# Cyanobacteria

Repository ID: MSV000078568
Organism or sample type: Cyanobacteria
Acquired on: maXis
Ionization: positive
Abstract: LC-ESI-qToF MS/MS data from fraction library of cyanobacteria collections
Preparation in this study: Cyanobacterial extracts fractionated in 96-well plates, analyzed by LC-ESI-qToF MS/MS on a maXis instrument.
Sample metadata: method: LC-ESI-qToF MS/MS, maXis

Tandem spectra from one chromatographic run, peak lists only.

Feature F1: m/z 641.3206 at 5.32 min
peaks:
  - [134.097, 2]
  - [140.107, 15]
  - [142.084, 3]
  - [157.086, 2]
  - [168.102, 3]
  - [173.092, 1]
  - [177.098, 1]
  - [185.778, 2]
  - [195.111, 7]
  - [226.956, 1]
  - [244.137, 2]
  - [253.195, 2]
  - [266.081, 2]
  - [267.119, 1]
  - [272.124, 1]
  - [281.186, 71]
  - [282.187, 6]
  - [315.188, 2]
  - [320.257, 3]
  - [333.206, 2]
  - [335.698, 2]
  - [350.313, 2]
  - [353.206, 2]
  - [354.180, 2]
  - [365.185, 21]
  - [371.168, 1]
  - [375.221, 2]
  - [379.161, 3]
  - [410.236, 2]
  - [438.235, 6]
  - [442.274, 6]
  - [496.251, 1]
  - [571.305, 2]
  - [583.380, 1]
  - [589.172, 1]
  - [641.329, 100]

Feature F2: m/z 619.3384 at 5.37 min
peaks:
  - [114.091, 16]
  - [134.097, 3]
  - [142.087, 25]
  - [143.093, 5]
  - [183.070, 3]
  - [188.020, 3]
  - [191.047, 3]
  - [197.125, 2]
  - [204.094, 3]
  - [227.173, 3]
  - [243.293, 3]
  - [254.896, 3]
  - [255.171, 100]
  - [256.174, 35]
  - [291.156, 4]
  - [291.194, 3]
  - [301.174, 3]
  - [320.255, 8]
  - [320.300, 3]
  - [334.145, 4]
  - [337.233, 3]
  - [348.219, 2]
  - [351.178, 3]
  - [359.221, 4]
  - [360.226, 4]
  - [361.229, 2]
  - [365.184, 13]
  - [366.190, 4]
  - [367.303, 3]
  - [399.152, 3]
  - [416.259, 6]
  - [459.775, 3]
  - [569.446, 3]
  - [576.081, 3]
  - [603.402, 3]
  - [617.418, 4]

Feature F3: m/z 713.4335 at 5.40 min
peaks:
  - [113.061, 49]
  - [159.075, 48]
  - [217.081, 39]
  - [240.096, 50]
  - [253.103, 76]
  - [271.162, 41]
  - [279.195, 49]
  - [306.162, 52]
  - [320.257, 39]
  - [347.168, 39]
  - [351.122, 42]
  - [353.213, 40]
  - [354.243, 47]
  - [359.216, 39]
  - [369.117, 39]
  - [369.263, 38]
  - [370.185, 45]
  - [375.213, 100]
  - [377.221, 45]
  - [395.277, 50]
  - [399.200, 45]
  - [410.295, 49]
  - [412.507, 53]
  - [417.228, 48]
  - [418.284, 46]
  - [446.215, 44]
  - [457.256, 59]
  - [470.165, 41]
  - [533.747, 40]
  - [603.700, 53]
  - [617.421, 41]
  - [642.338, 51]
  - [662.359, 42]
  - [678.411, 44]
  - [710.404, 50]
  - [710.497, 48]

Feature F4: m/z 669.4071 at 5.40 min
peaks:
  - [85.973, 43]
  - [145.014, 42]
  - [165.026, 48]
  - [199.095, 52]
  - [238.035, 42]
  - [243.010, 49]
  - [245.130, 44]
  - [253.078, 53]
  - [272.123, 45]
  - [282.126, 42]
  - [296.163, 45]
  - [301.130, 44]
  - [301.171, 46]
  - [320.256, 49]
  - [321.255, 42]
  - [321.370, 40]
  - [337.240, 40]
  - [338.256, 43]
  - [357.146, 52]
  - [357.208, 49]
  - [359.217, 92]
  - [363.147, 44]
  - [365.197, 39]
  - [365.296, 55]
  - [371.172, 40]
  - [374.128, 50]
  - [379.165, 41]
  - [397.258, 48]
  - [412.180, 46]
  - [451.930, 55]
  - [493.272, 53]
  - [576.353, 43]
  - [587.318, 40]
  - [615.731, 50]
  - [667.340, 100]
  - [667.413, 71]

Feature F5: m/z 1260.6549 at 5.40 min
peaks:
  - [195.121, 2]
  - [301.172, 2]
  - [323.217, 1]
  - [334.208, 1]
  - [337.230, 3]
  - [383.230, 1]
  - [399.228, 1]
  - [405.063, 2]
  - [407.221, 1]
  - [431.225, 2]
  - [438.226, 2]
  - [460.176, 1]
  - [470.152, 1]
  - [484.654, 1]
  - [536.242, 1]
  - [627.197, 1]
  - [630.516, 2]
  - [637.417, 1]
  - [640.405, 1]
  - [641.331, 100]
  - [642.332, 42]
  - [643.333, 14]
  - [644.086, 1]
  - [644.329, 2]
  - [647.176, 1]
  - [699.374, 1]
  - [758.405, 1]
  - [806.789, 2]
  - [866.215, 1]
  - [869.733, 1]
  - [886.026, 1]
  - [954.556, 1]
  - [1030.680, 2]
  - [1052.022, 1]
  - [1091.204, 1]
  - [1093.355, 1]

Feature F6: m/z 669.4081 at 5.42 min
peaks:
  - [168.956, 6]
  - [189.015, 5]
  - [211.108, 5]
  - [233.132, 6]
  - [283.227, 5]
  - [295.154, 5]
  - [298.115, 5]
  - [321.249, 5]
  - [331.195, 6]
  - [337.241, 13]
  - [338.161, 6]
  - [339.208, 7]
  - [349.148, 5]
  - [352.152, 7]
  - [353.189, 8]
  - [357.209, 11]
  - [359.214, 17]
  - [363.211, 6]
  - [375.224, 6]
  - [381.210, 6]
  - [385.243, 7]
  - [392.248, 6]
  - [419.217, 5]
  - [423.150, 6]
  - [435.239, 6]
  - [480.335, 6]
  - [540.769, 6]
  - [545.286, 5]
  - [551.807, 6]
  - [587.362, 6]
  - [605.453, 6]
  - [611.354, 6]
  - [667.344, 10]
  - [667.449, 11]
  - [667.533, 6]
  - [669.418, 100]

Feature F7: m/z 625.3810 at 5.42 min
peaks:
  - [151.004, 61]
  - [157.101, 50]
  - [171.178, 100]
  - [195.119, 74]
  - [217.092, 50]
  - [247.133, 66]
  - [251.034, 49]
  - [255.171, 51]
  - [257.169, 49]
  - [267.026, 54]
  - [275.017, 51]
  - [293.213, 60]
  - [295.155, 54]
  - [304.156, 62]
  - [313.173, 61]
  - [337.231, 55]
  - [338.237, 51]
  - [339.201, 57]
  - [352.200, 50]
  - [354.108, 51]
  - [354.247, 56]
  - [357.211, 78]
  - [372.221, 60]
  - [373.193, 50]
  - [383.265, 52]
  - [399.236, 63]
  - [456.231, 55]
  - [464.258, 51]
  - [474.109, 50]
  - [501.764, 51]
  - [506.233, 59]
  - [545.784, 54]
  - [576.373, 62]
  - [596.057, 67]
  - [608.365, 52]
  - [623.336, 56]

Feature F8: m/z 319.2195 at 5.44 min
peaks:
  - [95.048, 30]
  - [99.085, 42]
  - [108.850, 32]
  - [121.126, 41]
  - [131.083, 37]
  - [133.101, 44]
  - [135.048, 36]
  - [145.026, 32]
  - [149.129, 34]
  - [151.141, 33]
  - [155.062, 32]
  - [161.095, 36]
  - [163.043, 32]
  - [163.113, 32]
  - [173.055, 32]
  - [173.182, 54]
  - [175.149, 43]
  - [177.129, 40]
  - [185.098, 32]
  - [194.136, 39]
  - [224.202, 31]
  - [228.054, 33]
  - [229.195, 32]
  - [239.172, 31]
  - [240.985, 34]
  - [242.282, 61]
  - [247.151, 36]
  - [263.076, 33]
  - [269.151, 53]
  - [273.189, 54]
  - [274.193, 38]
  - [283.210, 35]
  - [301.214, 59]
  - [307.134, 33]
  - [316.224, 31]
  - [317.210, 100]

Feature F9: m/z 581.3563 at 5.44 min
peaks:
  - [108.079, 73]
  - [123.119, 58]
  - [138.100, 69]
  - [155.071, 60]
  - [164.127, 49]
  - [171.963, 51]
  - [177.140, 78]
  - [181.125, 69]
  - [184.070, 53]
  - [187.066, 58]
  - [199.095, 59]
  - [220.100, 55]
  - [237.004, 67]
  - [243.125, 52]
  - [253.065, 71]
  - [265.159, 56]
  - [279.186, 59]
  - [281.151, 52]
  - [281.842, 58]
  - [283.163, 77]
  - [293.211, 55]
  - [299.085, 55]
  - [301.173, 100]
  - [386.158, 60]
  - [418.756, 81]
  - [423.265, 67]
  - [449.218, 74]
  - [460.804, 64]
  - [488.140, 63]
  - [499.342, 51]
  - [523.278, 52]
  - [559.252, 51]
  - [563.383, 58]
  - [564.659, 52]
  - [567.344, 58]
  - [579.365, 96]

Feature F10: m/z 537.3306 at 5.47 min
peaks:
  - [134.092, 6]
  - [138.086, 5]
  - [149.132, 5]
  - [158.962, 5]
  - [170.094, 5]
  - [179.074, 7]
  - [186.090, 6]
  - [193.047, 5]
  - [200.146, 6]
  - [236.790, 7]
  - [237.047, 5]
  - [240.985, 5]
  - [242.284, 7]
  - [248.063, 6]
  - [274.064, 7]
  - [275.195, 7]
  - [279.197, 5]
  - [280.202, 4]
  - [288.926, 7]
  - [321.938, 6]
  - [334.048, 5]
  - [351.174, 5]
  - [388.218, 6]
  - [393.759, 6]
  - [395.186, 7]
  - [413.203, 7]
  - [417.251, 5]
  - [427.229, 5]
  - [480.486, 16]
  - [480.972, 8]
  - [489.495, 7]
  - [498.481, 8]
  - [510.999, 7]
  - [512.359, 7]
  - [528.501, 6]
  - [537.338, 100]

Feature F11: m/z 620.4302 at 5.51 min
peaks:
  - [101.870, 5]
  - [111.045, 6]
  - [111.907, 5]
  - [114.092, 13]
  - [134.097, 5]
  - [142.087, 27]
  - [143.089, 6]
  - [144.095, 6]
  - [204.111, 6]
  - [211.070, 7]
  - [213.128, 6]
  - [227.179, 6]
  - [252.095, 6]
  - [254.785, 5]
  - [255.023, 5]
  - [255.171, 100]
  - [256.174, 12]
  - [257.181, 6]
  - [272.850, 5]
  - [275.182, 6]
  - [291.201, 5]
  - [313.188, 5]
  - [320.265, 5]
  - [322.281, 7]
  - [323.232, 6]
  - [337.230, 13]
  - [345.169, 7]
  - [349.185, 6]
  - [365.187, 22]
  - [366.195, 12]
  - [375.223, 6]
  - [445.926, 6]
  - [478.272, 10]
  - [479.274, 7]
  - [498.093, 6]
  - [603.416, 5]

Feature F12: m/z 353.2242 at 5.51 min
peaks:
  - [93.071, 10]
  - [116.990, 10]
  - [121.067, 10]
  - [138.025, 10]
  - [139.037, 11]
  - [150.064, 11]
  - [151.035, 16]
  - [175.117, 10]
  - [176.116, 11]
  - [191.081, 13]
  - [199.109, 10]
  - [225.127, 11]
  - [226.165, 10]
  - [232.922, 11]
  - [237.219, 11]
  - [249.186, 11]
  - [259.204, 18]
  - [263.198, 73]
  - [264.200, 14]
  - [279.095, 10]
  - [279.168, 11]
  - [287.194, 10]
  - [291.155, 13]
  - [296.197, 10]
  - [305.198, 10]
  - [307.194, 14]
  - [309.168, 10]
  - [314.016, 12]
  - [319.222, 35]
  - [320.233, 21]
  - [321.202, 31]
  - [333.270, 10]
  - [337.243, 11]
  - [340.144, 10]
  - [351.215, 50]
  - [353.229, 100]

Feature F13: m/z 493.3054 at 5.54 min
peaks:
  - [105.073, 5]
  - [114.094, 7]
  - [121.106, 6]
  - [129.068, 6]
  - [134.099, 5]
  - [148.988, 7]
  - [150.948, 5]
  - [157.105, 7]
  - [171.058, 5]
  - [183.000, 5]
  - [207.104, 6]
  - [208.034, 5]
  - [209.051, 5]
  - [211.174, 5]
  - [230.118, 5]
  - [230.157, 5]
  - [242.046, 7]
  - [243.053, 5]
  - [244.129, 9]
  - [281.171, 5]
  - [288.912, 6]
  - [307.166, 5]
  - [314.690, 5]
  - [319.151, 5]
  - [329.153, 22]
  - [337.136, 8]
  - [338.160, 6]
  - [351.655, 6]
  - [361.305, 5]
  - [369.194, 5]
  - [381.191, 5]
  - [417.161, 5]
  - [446.308, 5]
  - [451.135, 5]
  - [490.373, 5]
  - [493.310, 100]

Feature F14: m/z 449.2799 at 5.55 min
peaks:
  - [109.103, 63]
  - [123.046, 57]
  - [127.883, 55]
  - [137.066, 78]
  - [143.043, 49]
  - [155.010, 75]
  - [161.095, 53]
  - [163.076, 61]
  - [165.108, 67]
  - [185.081, 58]
  - [195.091, 51]
  - [204.099, 53]
  - [205.116, 59]
  - [226.171, 70]
  - [259.127, 64]
  - [264.090, 62]
  - [265.214, 53]
  - [278.228, 49]
  - [284.692, 75]
  - [291.170, 51]
  - [299.157, 49]
  - [301.140, 55]
  - [310.184, 58]
  - [336.114, 53]
  - [336.683, 62]
  - [337.169, 59]
  - [338.160, 53]
  - [374.228, 50]
  - [389.678, 72]
  - [397.123, 57]
  - [417.271, 57]
  - [420.240, 100]
  - [446.194, 50]
  - [446.316, 54]
  - [447.252, 58]
  - [447.306, 54]

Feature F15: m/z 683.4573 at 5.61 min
peaks:
  - [237.179, 1]
  - [247.172, 1]
  - [263.196, 16]
  - [264.200, 3]
  - [287.195, 2]
  - [303.197, 1]
  - [310.204, 1]
  - [319.153, 2]
  - [319.224, 11]
  - [320.225, 2]
  - [321.205, 5]
  - [335.180, 1]
  - [337.167, 1]
  - [353.230, 100]
  - [354.234, 26]
  - [355.180, 2]
  - [355.235, 4]
  - [357.203, 1]
  - [371.172, 1]

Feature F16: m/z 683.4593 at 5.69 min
peaks:
  - [183.180, 1]
  - [205.151, 1]
  - [231.176, 1]
  - [232.182, 2]
  - [263.198, 13]
  - [264.201, 2]
  - [287.197, 1]
  - [303.192, 2]
  - [319.225, 6]
  - [320.226, 2]
  - [321.202, 4]
  - [322.201, 2]
  - [353.229, 100]
  - [354.232, 17]
  - [355.238, 2]
  - [375.212, 2]
  - [681.374, 2]

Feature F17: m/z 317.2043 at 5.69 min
peaks:
  - [105.067, 4]
  - [116.080, 6]
  - [129.958, 4]
  - [139.004, 4]
  - [141.088, 5]
  - [143.081, 6]
  - [144.985, 7]
  - [155.109, 7]
  - [162.972, 4]
  - [163.155, 6]
  - [167.086, 4]
  - [169.096, 5]
  - [171.115, 4]
  - [176.910, 4]
  - [177.127, 5]
  - [180.111, 6]
  - [181.061, 6]
  - [183.099, 4]
  - [198.091, 4]
  - [214.033, 5]
  - [221.122, 4]
  - [245.187, 5]
  - [247.161, 4]
  - [249.227, 4]
  - [251.090, 5]
  - [255.175, 4]
  - [263.176, 4]
  - [268.266, 5]
  - [274.047, 5]
  - [277.213, 4]
  - [278.208, 4]
  - [299.195, 10]
  - [301.175, 4]
  - [315.114, 7]
  - [315.190, 31]
  - [317.207, 100]

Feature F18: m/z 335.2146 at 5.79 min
peaks:
  - [91.054, 3]
  - [119.085, 3]
  - [121.030, 3]
  - [122.111, 4]
  - [123.130, 3]
  - [133.105, 3]
  - [138.135, 3]
  - [139.119, 3]
  - [145.100, 4]
  - [161.129, 3]
  - [163.147, 3]
  - [164.115, 3]
  - [167.109, 3]
  - [172.177, 3]
  - [174.141, 3]
  - [175.109, 9]
  - [193.083, 5]
  - [195.101, 12]
  - [203.111, 3]
  - [207.100, 100]
  - [208.104, 16]
  - [225.109, 3]
  - [231.163, 3]
  - [248.134, 3]
  - [260.946, 3]
  - [261.148, 4]
  - [277.216, 5]
  - [289.177, 5]
  - [290.213, 3]
  - [292.193, 3]
  - [302.215, 3]
  - [305.170, 3]
  - [317.213, 5]
  - [333.144, 4]
  - [333.175, 3]
  - [333.199, 10]

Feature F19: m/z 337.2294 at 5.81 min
peaks:
  - [51.993, 3]
  - [106.075, 3]
  - [131.085, 3]
  - [141.087, 3]
  - [149.098, 3]
  - [153.193, 3]
  - [159.115, 3]
  - [175.111, 3]
  - [176.116, 3]
  - [191.112, 3]
  - [193.158, 3]
  - [195.099, 5]
  - [201.125, 3]
  - [201.153, 3]
  - [204.153, 3]
  - [207.100, 70]
  - [208.101, 5]
  - [209.105, 3]
  - [216.146, 3]
  - [217.151, 3]
  - [222.171, 3]
  - [233.113, 5]
  - [235.102, 3]
  - [266.239, 3]
  - [269.229, 3]
  - [277.217, 3]
  - [291.192, 3]
  - [294.248, 3]
  - [295.238, 3]
  - [299.166, 4]
  - [305.211, 3]
  - [307.675, 4]
  - [317.203, 3]
  - [318.202, 5]
  - [335.218, 23]
  - [337.234, 100]

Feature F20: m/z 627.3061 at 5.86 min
peaks:
  - [132.056, 7]
  - [144.081, 6]
  - [171.110, 6]
  - [184.143, 6]
  - [205.104, 7]
  - [216.140, 6]
  - [219.135, 6]
  - [226.083, 6]
  - [257.182, 6]
  - [269.222, 8]
  - [273.188, 8]
  - [286.115, 6]
  - [288.919, 7]
  - [292.213, 7]
  - [297.157, 8]
  - [317.210, 12]
  - [334.142, 10]
  - [335.146, 9]
  - [339.226, 6]
  - [362.320, 7]
  - [434.243, 6]
  - [470.268, 7]
  - [500.249, 15]
  - [501.248, 7]
  - [531.391, 6]
  - [537.229, 6]
  - [556.187, 6]
  - [560.321, 6]
  - [592.220, 7]
  - [607.364, 6]
  - [609.323, 7]
  - [610.261, 7]
  - [610.856, 7]
  - [625.360, 10]
  - [625.393, 12]
  - [627.314, 100]

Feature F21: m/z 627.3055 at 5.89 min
peaks:
  - [131.048, 11]
  - [184.078, 14]
  - [196.082, 9]
  - [204.101, 23]
  - [205.016, 12]
  - [212.076, 8]
  - [216.099, 8]
  - [217.136, 8]
  - [218.276, 8]
  - [226.081, 23]
  - [229.104, 9]
  - [230.072, 8]
  - [248.141, 10]
  - [267.091, 11]
  - [289.058, 9]
  - [295.160, 11]
  - [297.191, 8]
  - [305.000, 11]
  - [307.186, 8]
  - [317.208, 15]
  - [325.870, 11]
  - [326.169, 10]
  - [334.208, 11]
  - [358.266, 9]
  - [361.240, 13]
  - [370.158, 8]
  - [397.242, 11]
  - [499.288, 8]
  - [500.252, 23]
  - [501.250, 10]
  - [517.279, 15]
  - [561.810, 9]
  - [567.111, 11]
  - [609.263, 8]
  - [625.406, 10]
  - [627.313, 100]

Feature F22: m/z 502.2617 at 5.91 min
peaks:
  - [91.062, 7]
  - [105.073, 7]
  - [119.089, 7]
  - [131.092, 6]
  - [151.114, 7]
  - [189.080, 7]
  - [197.189, 7]
  - [215.117, 6]
  - [221.155, 6]
  - [230.970, 9]
  - [234.090, 7]
  - [251.068, 7]
  - [258.150, 7]
  - [261.100, 7]
  - [278.862, 9]
  - [303.185, 8]
  - [313.156, 8]
  - [317.039, 10]
  - [319.148, 6]
  - [382.167, 6]
  - [423.068, 6]
  - [438.238, 8]
  - [441.155, 6]
  - [442.385, 7]
  - [451.325, 6]
  - [461.171, 6]
  - [465.240, 6]
  - [466.297, 5]
  - [467.247, 6]
  - [467.294, 6]
  - [470.264, 6]
  - [499.308, 6]
  - [500.245, 20]
  - [502.267, 100]

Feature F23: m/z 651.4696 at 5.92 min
peaks:
  - [109.102, 2]
  - [143.942, 3]
  - [153.041, 2]
  - [179.068, 2]
  - [226.958, 2]
  - [241.155, 2]
  - [250.057, 3]
  - [304.239, 2]
  - [305.206, 5]
  - [312.170, 2]
  - [317.206, 8]
  - [318.210, 6]
  - [321.218, 4]
  - [321.239, 3]
  - [321.266, 2]
  - [333.202, 5]
  - [334.208, 7]
  - [335.219, 8]
  - [337.156, 3]
  - [337.234, 100]
  - [338.239, 27]
  - [339.218, 13]
  - [339.242, 6]
  - [341.209, 4]
  - [341.263, 6]
  - [353.228, 11]
  - [354.238, 3]
  - [356.219, 2]
  - [396.302, 2]
  - [452.248, 3]
  - [499.248, 3]
  - [586.320, 2]
  - [609.311, 3]
  - [627.317, 3]
  - [638.402, 3]
  - [649.451, 2]

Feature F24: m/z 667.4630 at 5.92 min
peaks:
  - [151.036, 21]
  - [152.043, 5]
  - [226.086, 3]
  - [237.185, 3]
  - [259.136, 3]
  - [277.215, 4]
  - [303.191, 5]
  - [315.255, 3]
  - [317.206, 3]
  - [321.206, 3]
  - [333.176, 3]
  - [333.203, 5]
  - [335.216, 3]
  - [335.811, 2]
  - [337.233, 25]
  - [338.237, 7]
  - [339.196, 4]
  - [339.241, 3]
  - [351.207, 2]
  - [351.247, 3]
  - [351.285, 2]
  - [353.229, 100]
  - [354.233, 26]
  - [355.227, 7]
  - [357.207, 7]
  - [358.218, 3]
  - [371.158, 5]
  - [375.212, 2]
  - [382.859, 3]
  - [394.240, 3]
  - [459.227, 2]
  - [499.337, 4]
  - [500.248, 4]
  - [502.321, 3]
  - [507.836, 2]
  - [599.380, 2]

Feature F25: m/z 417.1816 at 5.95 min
peaks:
  - [133.101, 6]
  - [135.074, 6]
  - [147.119, 5]
  - [151.077, 6]
  - [151.109, 8]
  - [161.087, 6]
  - [166.086, 7]
  - [171.117, 8]
  - [173.097, 7]
  - [176.169, 5]
  - [189.086, 6]
  - [195.141, 6]
  - [209.091, 6]
  - [211.067, 6]
  - [219.095, 9]
  - [223.178, 7]
  - [230.121, 8]
  - [232.051, 6]
  - [234.254, 8]
  - [247.124, 5]
  - [285.213, 6]
  - [303.180, 6]
  - [323.254, 7]
  - [328.203, 6]
  - [337.235, 100]
  - [338.236, 24]
  - [339.248, 11]
  - [339.721, 6]
  - [340.176, 9]
  - [345.165, 7]
  - [373.212, 7]
  - [375.241, 6]
  - [387.179, 6]
  - [397.166, 7]
  - [415.374, 7]
  - [417.187, 34]

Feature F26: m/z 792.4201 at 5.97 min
peaks:
  - [139.112, 48]
  - [139.145, 54]
  - [188.126, 66]
  - [211.102, 58]
  - [217.057, 47]
  - [243.088, 54]
  - [259.111, 47]
  - [273.139, 54]
  - [305.202, 47]
  - [313.167, 54]
  - [322.170, 47]
  - [331.090, 57]
  - [335.253, 48]
  - [337.240, 54]
  - [338.270, 47]
  - [341.124, 49]
  - [348.241, 71]
  - [385.137, 54]
  - [387.238, 51]
  - [400.995, 47]
  - [421.187, 72]
  - [427.340, 55]
  - [428.188, 59]
  - [434.275, 51]
  - [475.284, 48]
  - [477.226, 59]
  - [482.151, 54]
  - [494.218, 55]
  - [549.271, 65]
  - [549.351, 49]
  - [554.752, 47]
  - [581.315, 100]
  - [582.326, 52]
  - [729.859, 51]
  - [736.547, 65]
  - [779.465, 48]

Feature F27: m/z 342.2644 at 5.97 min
peaks:
  - [107.022, 12]
  - [109.033, 11]
  - [120.083, 13]
  - [129.065, 11]
  - [135.078, 10]
  - [144.071, 10]
  - [147.116, 10]
  - [155.086, 11]
  - [155.141, 19]
  - [172.062, 13]
  - [217.194, 10]
  - [222.085, 10]
  - [228.165, 10]
  - [241.129, 10]
  - [244.128, 14]
  - [265.211, 12]
  - [267.283, 10]
  - [275.192, 10]
  - [277.180, 12]
  - [283.218, 10]
  - [289.186, 12]
  - [299.095, 10]
  - [299.168, 11]
  - [300.194, 13]
  - [308.262, 15]
  - [313.871, 11]
  - [319.155, 25]
  - [322.241, 10]
  - [323.221, 13]
  - [333.237, 10]
  - [336.139, 11]
  - [337.141, 14]
  - [339.181, 15]
  - [339.274, 12]
  - [340.241, 30]
  - [342.268, 100]

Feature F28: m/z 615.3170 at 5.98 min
peaks:
  - [112.048, 6]
  - [132.081, 6]
  - [135.046, 6]
  - [171.170, 5]
  - [191.191, 6]
  - [194.938, 5]
  - [196.096, 6]
  - [242.136, 6]
  - [251.207, 9]
  - [252.233, 5]
  - [265.211, 5]
  - [269.154, 6]
  - [275.043, 6]
  - [283.233, 6]
  - [301.169, 6]
  - [303.114, 8]
  - [303.164, 6]
  - [305.101, 5]
  - [305.207, 7]
  - [305.233, 7]
  - [357.001, 6]
  - [366.350, 5]
  - [375.215, 6]
  - [395.237, 5]
  - [422.213, 6]
  - [465.159, 5]
  - [528.216, 6]
  - [529.259, 5]
  - [554.302, 7]
  - [567.129, 6]
  - [568.273, 8]
  - [569.360, 6]
  - [582.322, 6]
  - [586.479, 6]
  - [612.349, 8]
  - [615.326, 100]

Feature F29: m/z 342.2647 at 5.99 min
peaks:
  - [105.069, 11]
  - [109.103, 11]
  - [111.077, 11]
  - [135.076, 13]
  - [143.084, 12]
  - [145.014, 11]
  - [173.139, 11]
  - [179.068, 11]
  - [183.037, 15]
  - [195.066, 13]
  - [196.132, 11]
  - [200.766, 16]
  - [201.164, 12]
  - [207.038, 15]
  - [233.174, 12]
  - [235.206, 13]
  - [240.232, 12]
  - [242.049, 13]
  - [247.167, 13]
  - [259.261, 12]
  - [261.068, 14]
  - [261.158, 11]
  - [267.221, 14]
  - [271.232, 12]
  - [276.210, 12]
  - [277.229, 12]
  - [279.165, 13]
  - [283.217, 12]
  - [309.129, 12]
  - [309.231, 12]
  - [311.194, 12]
  - [325.212, 14]
  - [326.223, 12]
  - [340.240, 13]
  - [340.694, 14]
  - [342.269, 100]

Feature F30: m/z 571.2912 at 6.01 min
peaks:
  - [125.056, 48]
  - [175.984, 45]
  - [176.087, 45]
  - [186.084, 44]
  - [201.088, 39]
  - [216.096, 46]
  - [227.201, 38]
  - [231.097, 44]
  - [247.981, 45]
  - [251.939, 40]
  - [256.302, 38]
  - [259.067, 42]
  - [265.107, 49]
  - [291.227, 49]
  - [302.128, 46]
  - [304.235, 43]
  - [387.876, 54]
  - [418.678, 39]
  - [419.228, 38]
  - [424.895, 48]
  - [428.262, 38]
  - [454.188, 52]
  - [476.565, 43]
  - [496.020, 42]
  - [514.036, 51]
  - [515.322, 45]
  - [515.453, 41]
  - [526.355, 45]
  - [531.966, 80]
  - [535.325, 42]
  - [537.418, 44]
  - [553.786, 43]
  - [562.844, 39]
  - [568.333, 100]
  - [569.271, 52]
  - [569.312, 97]
